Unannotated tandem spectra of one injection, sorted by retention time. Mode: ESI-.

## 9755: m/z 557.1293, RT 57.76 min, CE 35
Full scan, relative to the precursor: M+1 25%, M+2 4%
MAIN PEAKS, above 15% of base peak: m/z 513.2441
OTHER PEAKS, below 15%: m/z 471.1199

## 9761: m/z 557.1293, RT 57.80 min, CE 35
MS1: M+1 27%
MAIN PEAKS, above 15% of base peak: m/z 513.1896
OTHER PEAKS, below 15%: m/z 471.2663

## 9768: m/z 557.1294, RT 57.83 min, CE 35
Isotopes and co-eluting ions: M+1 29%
MAIN PEAKS, above 15% of base peak: m/z 513.1525
OTHER PEAKS, below 15%: m/z 471.1868, 349.1479

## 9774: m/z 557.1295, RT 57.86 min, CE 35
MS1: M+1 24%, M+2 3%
MAIN PEAKS, above 15% of base peak: m/z 513.1644
OTHER PEAKS, below 15%: m/z 471.2404

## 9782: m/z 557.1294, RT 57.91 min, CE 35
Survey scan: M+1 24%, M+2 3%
MAIN PEAKS, above 15% of base peak: m/z 513.1804
OTHER PEAKS, below 15%: m/z 535.0372, 471.2468, 349.1347

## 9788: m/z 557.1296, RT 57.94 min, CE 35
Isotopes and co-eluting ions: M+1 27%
MAIN PEAKS, above 15% of base peak: m/z 513.1865
OTHER PEAKS, below 15%: m/z 535.1462, 471.2199, 349.0519

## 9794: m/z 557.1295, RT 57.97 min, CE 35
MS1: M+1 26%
MAIN PEAKS, above 15% of base peak: m/z 513.1619
OTHER PEAKS, below 15%: m/z 471.3091, 535.1760

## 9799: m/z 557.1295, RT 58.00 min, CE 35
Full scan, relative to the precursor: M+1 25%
MAIN PEAKS, above 15% of base peak: m/z 513.1537
OTHER PEAKS, below 15%: m/z 535.1530, 471.1894

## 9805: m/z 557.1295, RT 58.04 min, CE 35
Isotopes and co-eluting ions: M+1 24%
MAIN PEAKS, above 15% of base peak: m/z 513.2221
OTHER PEAKS, below 15%: m/z 471.1553, 535.1655

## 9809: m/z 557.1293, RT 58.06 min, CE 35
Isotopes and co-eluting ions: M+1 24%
MAIN PEAKS, above 15% of base peak: m/z 513.1956
OTHER PEAKS, below 15%: m/z 535.2410, 471.1797

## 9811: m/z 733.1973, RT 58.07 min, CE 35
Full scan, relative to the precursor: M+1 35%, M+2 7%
MAIN PEAKS, above 15% of base peak: m/z 689.2510
OTHER PEAKS, below 15%: m/z 670.4413, 710.2258, 557.5485, 545.1152, 715.4198, 645.5013, 687.1087, 647.7085, 700.4789, 568.0063

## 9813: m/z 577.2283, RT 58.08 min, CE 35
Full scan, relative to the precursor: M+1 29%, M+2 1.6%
MAIN PEAKS, above 15% of base peak: m/z 559.2518, 531.3831, 517.3177, 459.4697, 175.0187, 541.4849, 193.1293
OTHER PEAKS, below 15%: m/z 401.1473, 404.1384, 506.1904, 550.2006, 471.3734, 239.2870, 532.8620, 301.1040, 441.1274, 258.7142, 549.2207, 429.3435, 334.3373, 281.3223, 191.2251, 559.8520

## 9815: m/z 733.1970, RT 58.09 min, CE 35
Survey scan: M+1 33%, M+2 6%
MAIN PEAKS, above 15% of base peak: m/z 689.2484
OTHER PEAKS, below 15%: m/z 647.1664, 714.3702, 446.3930, 451.4789, 615.3008, 545.3485

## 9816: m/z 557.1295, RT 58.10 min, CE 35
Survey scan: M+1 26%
MAIN PEAKS, above 15% of base peak: m/z 513.1526
OTHER PEAKS, below 15%: m/z 471.2061, 349.1902

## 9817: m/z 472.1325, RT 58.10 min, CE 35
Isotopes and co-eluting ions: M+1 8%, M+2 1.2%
MAIN PEAKS, above 15% of base peak: m/z 307.1327, 325.1314, 163.0029, 427.1941
OTHER PEAKS, below 15%: m/z 308.1616, 326.1431, 428.2169, 145.0698, 164.0810, 289.2068

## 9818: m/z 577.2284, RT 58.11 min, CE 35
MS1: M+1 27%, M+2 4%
MAIN PEAKS, above 15% of base peak: m/z 531.2917, 559.2579, 517.3654, 337.3027, 172.9951, 174.9014
OTHER PEAKS, below 15%: m/z 541.3716, 459.3999, 501.7900, 545.4727, 249.0460, 497.4156, 191.0220, 452.3726, 193.0586, 355.2862, 471.2605, 499.9957, 231.0462, 534.3090, 363.4276, 259.0849, 200.9624, 293.2576, 319.0544, 431.4001, 515.4478, 416.3833

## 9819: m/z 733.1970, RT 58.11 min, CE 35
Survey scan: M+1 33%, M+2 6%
MAIN PEAKS, above 15% of base peak: m/z 690.3560, 715.9791, 648.2581, 674.4832, 711.9548, 585.1158, 330.2435, 563.3181, 590.4779, 688.4130, 702.1645, 586.2626
OTHER PEAKS, below 15%: m/z 339.1972, 423.3103, 687.4971, 660.4838, 355.3790, 424.3810, 572.2276, 616.4772, 594.6682, 716.6737, 364.2953, 601.7078, 697.9416, 553.7214, 387.4698, 706.4434

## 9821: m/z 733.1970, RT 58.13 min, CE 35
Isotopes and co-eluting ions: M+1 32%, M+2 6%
MAIN PEAKS, above 15% of base peak: m/z 689.3171
OTHER PEAKS, below 15%: m/z 545.1623, 715.2570, 584.4389, 598.9504

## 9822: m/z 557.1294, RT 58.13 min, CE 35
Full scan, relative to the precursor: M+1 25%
MAIN PEAKS, above 15% of base peak: m/z 513.1756
OTHER PEAKS, below 15%: m/z 535.2325, 471.2379, 349.1988

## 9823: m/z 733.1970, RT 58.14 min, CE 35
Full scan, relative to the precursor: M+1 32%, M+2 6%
MAIN PEAKS, above 15% of base peak: m/z 690.4034, 423.2239, 716.0937, 516.0812, 312.2523, 330.3293, 515.3615, 672.3835, 403.0587, 655.8879, 636.1199, 553.7690, 555.8692
OTHER PEAKS, below 15%: m/z 581.4620, 711.8347, 477.4943, 578.6027, 457.3691, 571.2092, 654.2092, 590.3311, 650.6979, 355.1569, 271.8647, 631.3211, 594.8159, 448.5490, 701.1047

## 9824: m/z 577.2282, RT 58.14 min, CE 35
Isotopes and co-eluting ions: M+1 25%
MAIN PEAKS, above 15% of base peak: m/z 559.2615, 517.2657, 531.5278, 459.3533
OTHER PEAKS, below 15%: m/z 173.0123, 515.2883, 175.0453, 401.3019, 214.9943, 200.9531, 275.1365, 232.7907, 191.0571, 516.5572, 181.2351, 497.4377, 328.9117, 549.5102, 179.1690

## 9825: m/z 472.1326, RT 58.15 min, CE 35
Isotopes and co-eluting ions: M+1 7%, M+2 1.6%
MAIN PEAKS, above 15% of base peak: m/z 307.1332, 163.0027, 325.1453, 427.2094, 308.2077
OTHER PEAKS, below 15%: m/z 326.1245, 428.2639, 163.9828, 145.0143, 289.2280

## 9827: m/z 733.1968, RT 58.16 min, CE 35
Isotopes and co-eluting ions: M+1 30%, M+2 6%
MAIN PEAKS, above 15% of base peak: m/z 689.2433
OTHER PEAKS, below 15%: m/z 715.5742, 557.6241

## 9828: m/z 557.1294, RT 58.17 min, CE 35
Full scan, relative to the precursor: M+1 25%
MAIN PEAKS, above 15% of base peak: m/z 513.1292
OTHER PEAKS, below 15%: m/z 471.1703, 535.1628

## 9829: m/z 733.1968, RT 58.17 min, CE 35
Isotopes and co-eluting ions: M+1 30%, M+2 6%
MAIN PEAKS, above 15% of base peak: m/z 690.3997, 673.9835, 715.5657, 718.3522, 648.1704
OTHER PEAKS, below 15%: m/z 703.6788, 559.4685, 677.0180, 691.9735, 657.1465, 545.3527, 588.3030, 413.4755, 405.1465, 563.0978, 235.2296, 346.9487, 557.1384, 526.5063, 713.2453, 670.5150, 666.4678, 672.1875, 631.5912, 423.2850, 612.5449, 537.3041, 683.0961

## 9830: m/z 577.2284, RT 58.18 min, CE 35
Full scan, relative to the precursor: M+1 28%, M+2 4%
MAIN PEAKS, above 15% of base peak: m/z 559.3967, 517.3046, 459.3066, 173.1259, 175.0712, 401.2953, 531.3830
OTHER PEAKS, below 15%: m/z 515.3979, 556.5059, 497.4240, 558.7845, 319.2532, 535.2119, 335.1665, 541.3907, 470.4043, 471.2905, 467.3724, 505.1120, 235.0638, 443.3831, 276.8249, 225.2676, 333.3139, 429.5042

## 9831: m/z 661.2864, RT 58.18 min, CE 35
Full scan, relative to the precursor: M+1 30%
MAIN PEAKS, above 15% of base peak: m/z 629.3454
OTHER PEAKS, below 15%: m/z 611.3467, 643.3297, 504.2127, 601.3665, 569.2856, 585.4185

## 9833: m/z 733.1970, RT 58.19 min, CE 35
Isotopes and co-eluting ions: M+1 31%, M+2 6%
MAIN PEAKS, above 15% of base peak: m/z 689.2979
OTHER PEAKS, below 15%: m/z 715.2431, 700.9744

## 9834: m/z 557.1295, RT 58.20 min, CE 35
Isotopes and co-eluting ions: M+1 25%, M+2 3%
MAIN PEAKS, above 15% of base peak: m/z 513.1788
OTHER PEAKS, below 15%: m/z 535.0500, 471.2952

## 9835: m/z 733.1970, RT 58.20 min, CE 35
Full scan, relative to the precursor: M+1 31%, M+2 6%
MAIN PEAKS, above 15% of base peak: m/z 690.4301, 689.4661, 716.2451, 330.3167, 590.2147
OTHER PEAKS, below 15%: m/z 715.4644, 647.4529, 645.3951, 640.5647, 659.8455, 648.2188, 701.2949, 673.0079, 687.7067, 577.5029, 713.8978, 525.0200, 612.3326, 312.1698, 460.4398, 606.3862, 595.3712, 618.5047, 545.0942, 713.1299, 539.9570, 563.3078, 389.3491

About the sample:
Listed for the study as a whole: Petroselinum crispum, blank sample
Instrument: LTQ-FT (Thermo Fisher Scientific)
Sample: cultivar: Paramount; tissue: shoot; treatment: cultivation shelf grown
Data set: LC-MS analysis of parsley
Repository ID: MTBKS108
